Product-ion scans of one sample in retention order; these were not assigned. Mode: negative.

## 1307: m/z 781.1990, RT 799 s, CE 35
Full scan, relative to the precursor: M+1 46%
M/Z:
275.9705,406.6951,439.1827,735.2274,742.1667
Rel. Int.:
45.0,14.6,100.0,40.3,28.7

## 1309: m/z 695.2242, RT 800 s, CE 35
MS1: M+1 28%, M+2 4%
M/Z:
340.8933,503.1012,503.7098,504.3544,515.7745,666.2009
Rel. Int.:
8.5,90.8,9.7,100.0,17.7,8.5

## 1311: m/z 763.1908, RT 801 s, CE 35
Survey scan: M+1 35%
M/Z:
258.2994,259.1964,341.3022,421.2191,423.0141,517.0537,533.0489,555.4350,558.8087,649.0269
Rel. Int.:
25.1,100.0,49.1,64.5,31.0,25.9,12.5,95.0,22.2,15.5

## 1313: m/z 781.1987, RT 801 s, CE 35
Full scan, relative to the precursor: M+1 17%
M/Z:
349.0018,437.0556,438.1136,439.0150,471.2351,550.9932,734.2809,735.0330,761.9788
Rel. Int.:
36.9,46.0,45.9,71.2,12.9,93.2,45.6,41.0,100.0

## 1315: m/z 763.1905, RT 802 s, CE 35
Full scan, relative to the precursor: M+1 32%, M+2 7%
M/Z:
259.0646,387.3625,392.2408,421.2064,481.1358,503.5598,533.2084,573.3045,700.1844
Rel. Int.:
32.8,19.0,15.5,100.0,11.2,7.6,79.4,10.4,20.3

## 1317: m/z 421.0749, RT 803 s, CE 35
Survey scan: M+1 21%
M/Z:
190.9934
Rel. Int.:
100.0

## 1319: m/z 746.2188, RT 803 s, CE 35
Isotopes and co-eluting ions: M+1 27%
M/Z:
212.1863,224.2421,247.8960,373.9326,392.2808,434.0435,475.8409,506.0801,536.2069,553.4075,554.1647,584.2243,656.2530,728.1892
Rel. Int.:
2.8,2.7,3.6,3.9,3.6,6.7,7.6,3.8,5.1,36.9,100.0,30.3,2.3,7.3

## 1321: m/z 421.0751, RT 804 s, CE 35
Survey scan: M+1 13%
M/Z:
191.0129
Rel. Int.:
100.0

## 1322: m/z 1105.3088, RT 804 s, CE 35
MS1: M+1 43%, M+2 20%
M/Z:
425.9801,856.1915,875.0730,994.4058,1006.5120,1065.8351,1086.1149
Rel. Int.:
3.8,22.2,5.9,10.0,10.1,20.3,100.0

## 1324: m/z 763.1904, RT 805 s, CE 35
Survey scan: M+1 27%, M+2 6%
M/Z:
533.3855,687.6951,692.1153,714.0452,720.1631
Rel. Int.:
13.1,20.2,100.0,11.6,41.4

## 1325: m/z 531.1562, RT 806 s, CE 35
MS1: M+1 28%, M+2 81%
M/Z:
417.1235,485.2783
Rel. Int.:
100.0,26.7

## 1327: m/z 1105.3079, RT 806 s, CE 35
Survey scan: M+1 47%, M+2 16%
M/Z:
677.4204,843.9193,1065.4971,1066.1425,1086.0728
Rel. Int.:
29.8,4.9,7.4,5.6,100.0

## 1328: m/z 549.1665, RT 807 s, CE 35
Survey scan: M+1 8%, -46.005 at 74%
M/Z:
191.0248,207.1819,247.7366,323.0892,356.7753,373.9891,374.9269,503.0927,531.1505
Rel. Int.:
9.9,100.0,6.4,23.5,7.4,10.3,15.9,34.2,54.7

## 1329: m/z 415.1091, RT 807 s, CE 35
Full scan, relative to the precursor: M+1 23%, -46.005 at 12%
M/Z:
185.0786,191.0419,200.9358,237.0211,335.1833,369.1147,396.1941
Rel. Int.:
17.6,100.0,10.0,25.0,13.4,26.2,99.4

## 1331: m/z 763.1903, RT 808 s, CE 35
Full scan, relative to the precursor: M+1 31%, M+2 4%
M/Z:
556.5473
Rel. Int.:
100.0

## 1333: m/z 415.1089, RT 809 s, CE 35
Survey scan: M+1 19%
M/Z:
190.9719,222.9217,341.2544,381.2346,395.2227
Rel. Int.:
100.0,37.7,21.5,53.3,38.9

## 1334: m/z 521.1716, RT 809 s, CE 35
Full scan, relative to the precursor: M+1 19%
M/Z:
179.1718,293.1628,329.1405,393.0588,405.1702,503.5457
Rel. Int.:
68.1,28.6,100.0,8.9,47.0,32.4

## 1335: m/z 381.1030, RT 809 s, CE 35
M/Z:
171.0955,189.1761,191.2088,321.2896,337.0531,363.2615
Rel. Int.:
10.1,18.5,61.6,9.2,23.7,100.0

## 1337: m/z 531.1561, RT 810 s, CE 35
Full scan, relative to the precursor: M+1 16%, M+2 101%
M/Z:
191.0706,341.2533,416.7869,469.7989,485.1268,514.1321
Rel. Int.:
44.0,55.5,100.0,22.8,77.5,72.7

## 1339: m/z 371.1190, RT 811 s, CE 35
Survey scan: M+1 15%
M/Z:
130.8954,163.1810,201.1657,321.3808,339.1314
Rel. Int.:
100.0,63.5,8.6,99.9,28.9

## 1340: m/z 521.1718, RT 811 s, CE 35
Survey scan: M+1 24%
M/Z:
178.8571
Rel. Int.:
100.0

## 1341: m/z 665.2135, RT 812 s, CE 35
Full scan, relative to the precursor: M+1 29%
M/Z:
191.0649,275.0691,300.2194,413.2499,470.9243,473.1773,538.9799,619.3357
Rel. Int.:
100.0,2.4,2.4,4.5,7.2,14.0,11.6,2.9

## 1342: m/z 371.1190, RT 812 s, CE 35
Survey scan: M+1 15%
M/Z:
110.9889,198.8479,285.1096,311.2283
Rel. Int.:
38.9,24.5,49.7,100.0

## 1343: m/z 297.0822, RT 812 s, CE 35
M/Z:
118.9586,181.2192,282.1526
Rel. Int.:
100.0,72.0,30.6

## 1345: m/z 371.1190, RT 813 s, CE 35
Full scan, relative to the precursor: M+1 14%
M/Z:
115.1311,128.9129,130.8788,132.8894,181.1770,189.0662,197.0583,250.1419,265.1499,295.0226,321.1025,327.3016,339.0929
Rel. Int.:
15.6,11.1,3.1,2.2,6.1,28.0,7.1,10.2,2.4,22.2,31.6,8.0,100.0

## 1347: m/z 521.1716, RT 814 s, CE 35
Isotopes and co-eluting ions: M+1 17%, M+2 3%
M/Z:
292.1644,493.0280
Rel. Int.:
100.0,21.4

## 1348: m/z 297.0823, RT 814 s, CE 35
M/Z:
197.3145,279.0542
Rel. Int.:
12.5,100.0

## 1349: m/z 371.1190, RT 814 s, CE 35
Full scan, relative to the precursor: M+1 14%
M/Z:
114.0426,147.1891,161.9731,262.1636,311.9689,322.1517,328.2416,354.2325
Rel. Int.:
69.9,7.4,28.1,35.1,38.5,30.0,34.4,100.0

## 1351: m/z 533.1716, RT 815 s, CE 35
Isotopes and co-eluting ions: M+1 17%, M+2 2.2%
M/Z:
190.9855
Rel. Int.:
100.0

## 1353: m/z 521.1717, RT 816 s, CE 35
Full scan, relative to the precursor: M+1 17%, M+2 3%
M/Z:
179.0687,180.1030,504.2617
Rel. Int.:
21.6,41.9,100.0

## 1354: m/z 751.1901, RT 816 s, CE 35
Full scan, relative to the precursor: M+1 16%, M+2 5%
M/Z:
405.3596,409.2524,437.2306,532.8790,539.3803,558.9918,615.0218,619.2372,675.4411,688.9517,705.0566
Rel. Int.:
34.9,100.0,20.6,37.9,14.1,35.7,41.4,49.7,25.7,16.6,46.3

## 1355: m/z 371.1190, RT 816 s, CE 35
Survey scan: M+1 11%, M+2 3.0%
M/Z:
113.0987,131.9844,157.8278,179.1096,179.8189,191.0447,292.3176,303.2167,304.3119,327.1204,329.2039,331.2486,353.9815
Rel. Int.:
86.1,43.0,65.8,19.5,100.0,47.3,99.7,17.7,67.2,42.3,42.3,33.5,82.8

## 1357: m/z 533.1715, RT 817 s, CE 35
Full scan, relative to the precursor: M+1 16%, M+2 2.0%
M/Z:
191.0134
Rel. Int.:
100.0

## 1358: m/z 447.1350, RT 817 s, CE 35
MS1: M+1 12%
M/Z:
127.9884,242.1142,383.3722
Rel. Int.:
21.3,100.0,59.6

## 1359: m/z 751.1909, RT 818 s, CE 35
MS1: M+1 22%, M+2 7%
M/Z:
317.1239,345.2234,408.8660,469.0934,559.1992,569.0843,571.4925,587.5309,620.9103,663.2875,667.2724,704.1195,733.0530
Rel. Int.:
13.5,12.6,20.6,23.7,31.4,100.0,22.8,19.7,6.4,48.6,29.1,36.1,40.2

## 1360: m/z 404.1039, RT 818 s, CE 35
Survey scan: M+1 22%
M/Z:
191.0057,268.3546,300.9907,360.5668,386.1513
Rel. Int.:
41.9,22.4,100.0,76.0,17.7

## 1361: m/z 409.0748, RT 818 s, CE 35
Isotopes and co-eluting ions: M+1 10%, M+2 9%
M/Z:
179.0883,191.0064,390.9821
Rel. Int.:
100.0,34.0,2.8

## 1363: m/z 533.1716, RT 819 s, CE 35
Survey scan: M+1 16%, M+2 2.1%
M/Z:
191.0004,192.0852
Rel. Int.:
100.0,61.9

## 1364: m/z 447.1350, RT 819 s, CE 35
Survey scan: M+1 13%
M/Z:
190.7798,244.9518,341.1328,371.2186,428.0399
Rel. Int.:
57.6,26.7,100.0,32.8,45.0

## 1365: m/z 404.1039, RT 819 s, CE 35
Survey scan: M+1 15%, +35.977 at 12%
M/Z:
191.1214,273.9412,290.0911,371.8126,389.1273
Rel. Int.:
32.8,100.0,50.5,43.6,31.5

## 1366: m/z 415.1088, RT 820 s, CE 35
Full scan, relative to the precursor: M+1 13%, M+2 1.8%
M/Z:
191.1650,191.9391,213.9429,244.2013,253.2217,311.8499,314.1182,318.2062,353.3908,365.8835,379.6658,397.1344,398.3792
Rel. Int.:
100.0,94.4,15.5,24.1,8.8,50.5,14.6,70.0,31.6,13.6,18.0,23.3,30.6

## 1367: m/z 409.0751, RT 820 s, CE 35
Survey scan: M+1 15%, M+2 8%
M/Z:
143.1722,160.9478,179.0773,191.0760,276.3047,390.9150
Rel. Int.:
2.7,4.4,100.0,53.2,2.5,3.7

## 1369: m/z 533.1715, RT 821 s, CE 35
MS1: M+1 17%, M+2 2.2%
M/Z:
191.0311,192.1216
Rel. Int.:
100.0,59.7

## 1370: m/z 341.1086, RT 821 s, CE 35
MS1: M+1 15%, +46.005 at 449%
M/Z:
100.9415,113.0600,118.9198,125.0803,130.9113,142.9893,148.9890,161.0108,178.9708,191.0240,237.0220,261.0447,281.1489,323.1932
Rel. Int.:
5.2,21.7,13.2,2.8,13.6,31.9,13.0,21.9,100.0,16.3,26.0,11.2,3.4,11.7

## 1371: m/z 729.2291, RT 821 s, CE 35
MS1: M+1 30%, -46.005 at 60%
M/Z:
385.4226,387.3062,425.0511,430.8923,537.2949,538.9852,600.6405,623.0794,666.1882
Rel. Int.:
24.1,37.7,22.8,23.9,100.0,23.3,53.5,34.5,93.4

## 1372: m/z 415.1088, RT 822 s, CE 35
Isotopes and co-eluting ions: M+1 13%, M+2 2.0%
M/Z:
185.8018,191.1818,192.1432,283.1991,370.2295,371.9097,380.2772,381.3020,387.0414,398.3278
Rel. Int.:
6.5,100.0,70.7,18.2,11.7,10.5,25.3,30.5,3.6,22.9

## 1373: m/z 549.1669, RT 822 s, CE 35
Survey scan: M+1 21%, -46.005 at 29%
M/Z:
188.8966,191.1126,193.1976,207.0775,229.0084,237.0997,357.3533,421.4322,422.3026,443.2637,503.2635,531.1812
Rel. Int.:
4.0,10.3,3.3,100.0,3.4,3.3,3.6,9.0,6.9,8.6,61.2,14.6

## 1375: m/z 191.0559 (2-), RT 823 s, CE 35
M/Z:
58.9754,70.9184,84.9364,86.9588,92.9300,108.9770,110.9039,127.0418,137.0026,143.0832,153.0161,154.9519,171.0669,173.0544
Rel. Int.:
7.9,7.8,91.8,17.3,55.6,15.7,40.7,99.0,4.0,4.6,4.0,11.3,29.2,100.0

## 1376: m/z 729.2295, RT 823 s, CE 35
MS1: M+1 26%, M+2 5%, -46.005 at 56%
M/Z:
387.0637,443.3047,498.0494,580.4673,588.2433,614.5965,628.1074,666.5187,683.3520
Rel. Int.:
41.6,82.9,56.5,92.3,67.4,100.0,24.5,52.8,33.9

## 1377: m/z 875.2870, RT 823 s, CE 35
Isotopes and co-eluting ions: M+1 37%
M/Z:
409.2815,421.0693,533.0905,645.5471,665.2056,683.1349,739.3725,857.8106
Rel. Int.:
18.9,12.0,20.0,11.1,100.0,8.9,26.4,8.0

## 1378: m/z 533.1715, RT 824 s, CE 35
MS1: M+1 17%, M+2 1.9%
M/Z:
191.0449,192.1055,193.0691,323.1707,343.0074
Rel. Int.:
100.0,27.5,38.5,9.2,4.6

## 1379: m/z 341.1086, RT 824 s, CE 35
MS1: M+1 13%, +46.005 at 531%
M/Z:
98.9487,100.9917,113.0384,118.9127,130.9035,143.0599,148.9737,161.0244,179.0085,191.1232,237.1245,261.1341,323.1619
Rel. Int.:
3.6,5.0,19.1,21.8,10.9,26.7,11.4,22.1,100.0,14.1,34.7,14.1,10.9

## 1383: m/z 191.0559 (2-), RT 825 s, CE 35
M/Z:
58.8850,60.9858,70.9494,84.9794,86.9217,92.9764,108.9986,111.0113,114.8764,126.9283,153.0524,155.0017,171.0413,173.0317
Rel. Int.:
2.6,3.7,4.0,79.1,19.4,49.8,19.8,36.6,2.4,83.3,6.0,9.2,29.7,100.0

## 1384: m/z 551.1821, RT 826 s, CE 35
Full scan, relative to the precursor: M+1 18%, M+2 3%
M/Z:
208.9854,210.0991,406.1832,446.4603
Rel. Int.:
100.0,57.5,2.7,2.6

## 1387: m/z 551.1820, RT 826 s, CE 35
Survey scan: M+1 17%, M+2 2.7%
M/Z:
209.0211
Rel. Int.:
100.0

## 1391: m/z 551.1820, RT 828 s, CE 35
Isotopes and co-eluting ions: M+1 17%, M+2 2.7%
M/Z:
209.0466,210.1557
Rel. Int.:
100.0,52.3

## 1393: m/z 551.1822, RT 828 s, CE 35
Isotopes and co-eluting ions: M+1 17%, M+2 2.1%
M/Z:
209.0277
Rel. Int.:
100.0

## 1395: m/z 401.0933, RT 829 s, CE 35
M/Z:
357.2242
Rel. Int.:
100.0

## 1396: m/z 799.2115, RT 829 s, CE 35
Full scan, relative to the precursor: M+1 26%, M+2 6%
M/Z:
292.0347,295.0800,324.1927,353.2114,457.1649,503.2333
Rel. Int.:
2.2,17.0,2.2,17.6,100.0,6.3

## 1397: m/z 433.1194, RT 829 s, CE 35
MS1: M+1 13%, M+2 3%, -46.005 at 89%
M/Z:
142.0197,184.9640,209.1538,300.1927,311.2805,401.9321,415.3186
Rel. Int.:
19.7,31.3,52.4,19.0,17.3,21.4,100.0

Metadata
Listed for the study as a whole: Petroselinum crispum, blank sample
MS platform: LTQ-FT (Thermo Fisher Scientific)
Sample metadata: organism: Petroselinum crispum; treatment: cultivation shelf grown; cultivar: Paramount; tissue: shoot
Study: LC-MS analysis of parsley
